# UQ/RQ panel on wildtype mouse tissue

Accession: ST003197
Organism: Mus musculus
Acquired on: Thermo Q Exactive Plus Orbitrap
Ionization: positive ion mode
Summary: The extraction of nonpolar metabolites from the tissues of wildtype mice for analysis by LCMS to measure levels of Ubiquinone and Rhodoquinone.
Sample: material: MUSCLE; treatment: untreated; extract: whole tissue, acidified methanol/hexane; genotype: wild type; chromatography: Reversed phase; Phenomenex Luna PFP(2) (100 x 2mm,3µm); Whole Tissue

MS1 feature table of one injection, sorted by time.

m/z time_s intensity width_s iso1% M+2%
612.357 264 2.6e4 23 - -
979.706 264 2.3e4 11 - -
877.614 264 2.1e4 3 - -
692.474 264 2.1e4 4 - -
727.595 264 2.0e4 8 - -
797.545 264 4.8e4 21 - -
967.688 264 4.7e4 3 - -
843.695 264 4.5e4 19 - -
874.807 264 4.4e4 4 - -
707.475 264 4.3e4 22 - -
950.700 264 3.9e4 8 - -
702.536 264 3.4e4 7 - -
962.735 264 3.3e4 10 - -
970.728 264 3.2e4 10 - -
604.608 264 3.2e4 15 - -
605.532 264 2.4e4 16 - -
646.623 264 2.2e4 21 - -
818.581 264 2.0e4 4 - -
698.559 264 1.9e4 8 - -
606.417 264 1.9e4 6 - -
837.586 265 4.7e4 18 - -
823.665 265 4.2e4 7 - -
955.734 265 4.2e4 7 - -
959.719 265 4.0e4 7 - -
969.700 265 3.9e4 4 - -
880.635 265 3.8e4 7 - -
689.513 265 3.7e4 9 - -
783.650 265 3.7e4 4 - -
809.559 265 3.6e4 6 - -
782.653 265 3.5e4 9 - -
971.735 265 3.4e4 9 92 79
821.594 265 3.4e4 4 - -
810.674 265 3.3e4 10 - -
710.470 265 3.1e4 5 - -
990.727 265 2.5e4 7 - -
980.745 265 2.4e4 7 - -
695.593 265 2.1e4 9 - -
736.632 265 2.1e4 9 - -
643.445 265 2.0e4 12 - -
694.458 267 3.8e4 5 - -
965.706 267 3.6e4 6 - -
826.684 267 3.6e4 5 - -
742.589 267 3.5e4 5 - -
874.778 267 3.4e4 4 - -
695.462 267 3.1e4 5 - -
789.604 267 2.9e4 3 - -
735.507 267 2.9e4 4 - -
700.401 267 2.2e4 9 - -
750.631 267 2.1e4 7 - -
664.576 267 2.0e4 6 - -
877.599 267 3.0e4 7 - -
977.722 267 3.0e4 21 - -
653.475 267 2.9e4 4 - -
715.571 267 2.3e4 2 - -
738.500 267 2.3e4 16 - -
643.539 267 2.2e4 10 - -
715.433 267 2.2e4 4 - -
767.515 267 2.1e4 8 - -
609.362 267 2.0e4 4 - -
848.631 268 4.5e4 14 - -
783.621 268 3.9e4 4 - -
656.504 268 3.6e4 34 - -
971.745 268 3.4e4 28 - -
845.637 268 3.3e4 9 - -
634.653 268 3.1e4 6 - -
784.642 268 2.9e4 6 - -
854.601 268 2.6e4 14 - -
750.516 268 2.1e4 6 - -
851.721 268 2.0e4 4 - -
811.677 269 4.2e4 6 - -
661.444 269 3.5e4 6 - -
944.719 270 4.3e4 20 - -
871.183 270 4.0e4 2 78 84
964.743 270 3.3e4 4 - -
748.523 270 3.1e4 11 - -
631.567 270 2.0e4 7 - -
930.694 271 4.1e4 2 - -
806.689 271 3.6e4 6 - -
961.717 271 3.6e4 15 - -
694.630 271 3.6e4 9 - -
864.732 271 3.4e4 2 - -
848.616 271 3.3e4 6 - -
762.558 271 3.3e4 6 - -
678.590 271 2.7e4 12 - -
750.504 271 2.6e4 7 - -
974.747 271 2.5e4 17 - -
792.549 271 2.4e4 6 - -
636.584 271 2.3e4 4 - -
750.657 271 4.5e4 10 - -
890.645 271 3.9e4 19 - -
969.715 271 3.8e4 8 - -
736.659 271 3.8e4 4 - -
738.652 271 3.1e4 7 - -
708.635 271 3.0e4 7 - -
679.598 271 2.1e4 6 - -
985.753 271 2.1e4 13 - -
981.782 271 2.0e4 3 - -
875.791 271 2.0e4 13 - -
704.613 271 2.0e4 4 - -
798.668 272 4.8e4 25 - -
794.698 272 4.2e4 6 - -
833.675 272 3.9e4 6 - -
804.599 272 3.7e4 7 - -
761.580 272 3.6e4 26 - -
821.572 272 3.3e4 6 - -
780.696 272 3.2e4 3 - -
848.767 272 3.2e4 4 - -
609.571 272 2.9e4 10 - -
710.645 272 2.8e4 3 - -
790.563 272 2.8e4 5 - -
820.719 272 2.7e4 3 - -
652.614 272 2.6e4 6 - -
740.618 272 2.5e4 7 - -
727.584 272 2.5e4 8 - -
846.746 272 1.9e4 9 - -
967.706 272 4.7e4 6 - -
900.798 272 4.6e4 2 - -
728.597 272 4.5e4 4 - -
608.574 272 4.3e4 12 - -
807.540 272 4.1e4 5 - -
766.662 272 4.1e4 14 - -
834.715 272 4.1e4 9 - -
784.634 272 4.0e4 10 - -
716.565 272 4.0e4 2 - -
721.491 272 3.9e4 16 - -
876.790 272 3.9e4 8 - -
852.740 272 3.8e4 9 - -
763.524 272 3.8e4 5 46 -
602.526 272 3.8e4 20 - -
756.593 272 3.7e4 7 - -
796.672 272 3.6e4 12 - -
653.463 272 3.6e4 3 - -
754.647 272 3.3e4 3 - -
605.544 272 3.3e4 13 49 -
746.552 272 3.2e4 12 - -
742.611 272 3.2e4 4 - -
864.758 272 3.0e4 4 - -
696.628 272 3.0e4 7 - -
694.468 272 2.8e4 17 - -
712.573 272 2.7e4 14 - -
729.636 272 2.7e4 2 - -
668.616 272 2.6e4 24 - -
704.507 272 2.6e4 14 - -
622.568 272 2.3e4 9 - -
607.568 272 2.3e4 6 - -
664.593 272 2.2e4 6 - -
812.648 273 4.6e4 6 - -
730.248 273 4.5e4 2 71 -
827.624 273 4.5e4 12 - -
957.716 273 4.3e4 29 - -
732.532 273 4.1e4 7 - -
853.718 273 4.0e4 22 73 -
873.752 273 3.8e4 16 - -
862.743 273 3.7e4 20 - -
950.677 273 3.7e4 11 - -
834.731 273 3.7e4 5 - -
733.538 273 3.5e4 5 60 -
777.554 273 3.5e4 6 - -
973.747 273 3.1e4 10 - -
637.392 273 3.1e4 12 - -
826.694 273 2.7e4 6 - -
875.630 273 2.7e4 28 - -
685.568 273 2.7e4 10 - -
977.701 273 2.6e4 4 - -
782.636 273 2.4e4 8 - -
641.456 273 2.3e4 4 - -
765.496 273 2.2e4 4 - -
703.501 273 2.1e4 5 - -
692.625 273 2.1e4 5 - -
619.528 273 2.1e4 22 - -
769.607 274 4.3e4 14 - -
764.673 274 4.0e4 4 - -
946.734 274 3.9e4 15 - -
878.755 274 3.9e4 12 - -
975.744 274 3.0e4 13 - -
639.346 274 2.9e4 51 - -
820.575 274 2.8e4 2 - -
741.605 274 2.7e4 6 - -
666.633 274 2.5e4 10 - -
633.440 274 2.4e4 12 - -
877.757 274 2.4e4 9 - -
797.660 274 4.8e4 14 - -
658.511 274 4.8e4 23 - -
954.744 274 4.6e4 15 - -
902.690 274 4.5e4 2 - -
737.492 274 3.4e4 3 - -
795.540 274 3.1e4 7 - -
809.557 274 3.0e4 6 - -
696.468 274 2.9e4 2 - -
900.779 274 2.9e4 8 - -
630.470 274 2.9e4 9 - -
978.778 274 2.1e4 7 - -
966.754 274 2.1e4 5 - -
845.515 274 2.0e4 11 - -
983.692 274 1.9e4 7 - -
735.512 275 3.8e4 8 - -
860.714 275 3.0e4 9 - -
636.418 275 2.0e4 7 - -
789.529 275 2.0e4 5 - -
822.712 275 3.4e4 6 - -
662.599 276 4.8e4 6 - -
661.438 276 4.1e4 9 - -
659.422 276 3.7e4 5 - -
705.511 276 3.5e4 6 - -
629.608 276 2.3e4 4 - -
720.527 276 2.2e4 5 - -
901.680 277 4.7e4 4 - -
726.590 277 3.8e4 11 - -
635.418 277 3.7e4 8 - -
626.594 277 3.6e4 23 - -
965.718 277 3.4e4 4 - -
616.590 277 3.2e4 4 - -
956.726 277 3.1e4 13 - -
650.441 277 3.1e4 44 - -
617.501 277 3.0e4 23 - -
811.680 277 2.8e4 6 - -
646.451 277 2.6e4 8 - -
948.687 277 2.6e4 6 - -
702.538 277 2.5e4 6 - -
719.552 277 2.4e4 4 - -
688.609 277 2.3e4 5 47 -
848.749 277 2.2e4 3 - -
600.612 277 4.1e4 33 - -
659.535 277 4.1e4 7 - -
661.452 277 3.2e4 8 - -
826.681 277 3.1e4 4 - -
772.637 277 2.8e4 4 - -
728.598 277 2.7e4 5 - -
775.446 277 2.4e4 18 - -
715.575 277 1.9e4 6 - -
851.716 278 3.1e4 5 - -
642.510 278 2.2e4 25 - -
720.639 279 3.8e4 8 - -
755.563 279 3.3e4 7 - -
742.598 279 2.1e4 10 - -
638.619 279 1.9e4 7 - -
778.692 280 4.5e4 7 39 -
644.591 280 4.0e4 7 - -
956.743 280 2.7e4 5 - -
676.494 280 1.9e4 5 - -
777.565 280 4.8e4 11 - -
890.651 280 4.7e4 18 - -
969.722 280 4.6e4 15 - -
901.668 280 4.5e4 8 - -
797.545 280 4.2e4 22 - -
930.703 280 4.0e4 2 - -
629.566 280 3.8e4 4 - -
645.458 280 3.6e4 6 - -
836.722 280 3.5e4 16 - -
963.734 280 3.4e4 5 - -
862.611 280 3.3e4 9 - -
965.710 280 3.0e4 9 - -
880.752 280 3.0e4 25 - -
844.722 280 2.8e4 8 - -
818.597 280 2.6e4 16 - -
660.500 280 1.9e4 6 - -
944.729 281 4.2e4 16 - -
758.475 281 4.2e4 23 - -
959.714 281 4.0e4 12 - -
616.625 281 3.9e4 15 - -
853.606 281 3.7e4 11 52 -
849.603 281 3.3e4 7 - -
970.742 281 3.0e4 6 - -
824.681 281 2.9e4 7 - -
614.488 281 2.8e4 9 - -
805.575 281 2.6e4 9 69 -
979.704 281 2.5e4 17 - -
796.653 281 2.5e4 3 - -
790.565 281 2.5e4 8 - -
606.412 281 2.4e4 10 - -
745.510 281 2.2e4 7 - -
794.587 282 4.6e4 6 - -
680.236 282 4.5e4 3 - -
850.672 282 4.5e4 13 - -
706.501 282 4.3e4 7 - -
961.717 282 3.7e4 33 - -
734.663 282 3.7e4 6 - -
817.607 282 3.4e4 9 - -
765.382 282 3.4e4 3 - -
980.810 282 3.2e4 4 - -
748.535 282 2.9e4 39 - -
816.650 282 2.2e4 2 - -
702.517 282 2.2e4 4 - -
780.561 282 2.1e4 3 - -
712.430 282 2.0e4 6 - -
828.704 282 4.8e4 11 - -
662.443 282 4.6e4 13 - -
706.493 282 4.0e4 10 - -
811.349 282 3.4e4 2 - -
810.363 282 3.3e4 3 - -
702.622 282 2.6e4 5 - -
741.572 282 2.5e4 7 - -
664.157 282 2.5e4 2 - -
838.590 283 4.7e4 6 - -
851.597 283 3.8e4 28 - -
957.718 283 3.8e4 26 - -
734.652 283 3.7e4 7 47 -
735.526 283 3.4e4 6 - -
694.477 283 2.9e4 11 - -
848.630 283 2.9e4 4 - -
781.602 283 2.5e4 9 - -
758.587 283 2.1e4 10 - -
811.568 283 3.6e4 12 - -
634.654 283 3.1e4 6 - -
646.618 283 2.9e4 6 - -
810.557 283 2.6e4 20 - -
807.566 283 2.5e4 10 - -
809.560 283 2.5e4 6 - -
903.654 284 4.5e4 2 - -
797.642 284 4.0e4 4 - -
676.502 284 1.9e4 8 - -
963.724 285 3.9e4 6 - -
627.383 285 3.8e4 30 - -
930.692 285 3.7e4 4 - -
605.520 285 3.6e4 4 - -
813.696 285 3.1e4 4 - -
789.623 285 2.8e4 6 - -
956.734 285 2.8e4 29 - -
651.453 285 2.4e4 12 - -
660.510 285 2.4e4 9 - -
646.453 285 2.4e4 4 - -
637.539 285 2.2e4 6 - -
772.628 285 2.2e4 8 - -
852.721 285 2.7e4 4 - -
756.632 285 2.2e4 6 - -
695.584 285 2.2e4 6 - -
658.603 286 4.2e4 4 - -
761.589 286 3.4e4 4 - -
804.265 286 3.3e4 2 - -
614.479 286 2.8e4 17 - -
816.677 286 2.7e4 7 - -
666.644 286 2.1e4 4 - -
794.700 286 2.1e4 6 - -
748.671 287 4.3e4 5 52 -
831.626 287 2.5e4 5 - -
806.722 287 2.0e4 14 - -
727.599 287 2.0e4 5 - -
902.676 287 4.0e4 10 - -
760.579 287 3.9e4 121 - -
639.410 287 3.8e4 42 - -
900.778 287 3.5e4 15 - -
766.521 287 3.3e4 194 - -
862.776 287 3.3e4 7 - -
618.621 287 3.2e4 14 - -
818.477 287 3.2e4 4 - -
798.671 287 3.1e4 8 - -
815.674 287 3.0e4 4 - -
743.436 287 2.6e4 6 - -
864.769 287 2.4e4 12 - -
702.531 287 2.3e4 79 - -
968.717 287 2.3e4 6 - -
608.580 287 2.2e4 9 - -
692.652 287 2.1e4 15 - -
633.501 287 2.0e4 6 - -
672.445 287 1.9e4 6 - -
687.403 288 4.8e4 21 - -
944.716 288 4.3e4 10 - -
624.605 288 4.2e4 9 51 -
751.513 288 4.1e4 8 - -
683.441 288 4.1e4 11 - -
890.786 288 3.6e4 30 - -
900.661 288 3.4e4 11 - -
731.425 288 3.4e4 7 36 -
705.504 288 3.2e4 9 - -
880.637 288 3.0e4 15 - -
873.752 288 2.9e4 36 - -
637.393 288 2.9e4 28 - -
743.417 288 2.9e4 9 - -
703.414 288 2.8e4 33 - -
844.733 288 2.8e4 12 - -
703.531 288 2.8e4 4 - -
962.729 288 2.6e4 18 - -
653.474 288 2.6e4 32 - -
876.777 288 2.5e4 5 - -
834.444 288 2.4e4 8 - -
609.358 288 2.2e4 9 - -
715.560 288 2.1e4 7 - -
728.579 288 2.0e4 7 - -
812.686 288 2.9e4 6 - -
622.433 288 2.7e4 28 - -
830.618 288 2.4e4 7 - -
746.553 288 2.3e4 4 - -
797.564 289 3.5e4 7 - -
848.760 289 2.7e4 15 - -
648.622 289 2.3e4 6 - -
947.700 290 4.5e4 8 - -
703.542 290 2.5e4 6 - -
744.585 290 2.2e4 7 - -
854.718 290 2.1e4 15 - -
750.514 290 4.5e4 7 - -
753.490 290 3.9e4 6 25 -
950.687 290 3.9e4 14 - -
793.563 290 3.6e4 10 - -
651.551 290 3.4e4 6 53 -
661.438 290 3.1e4 10 - -
844.704 290 2.5e4 7 - -
823.659 290 2.4e4 5 - -
662.436 290 2.4e4 14 - -
619.528 290 2.4e4 9 50 -
651.445 290 2.2e4 8 - -
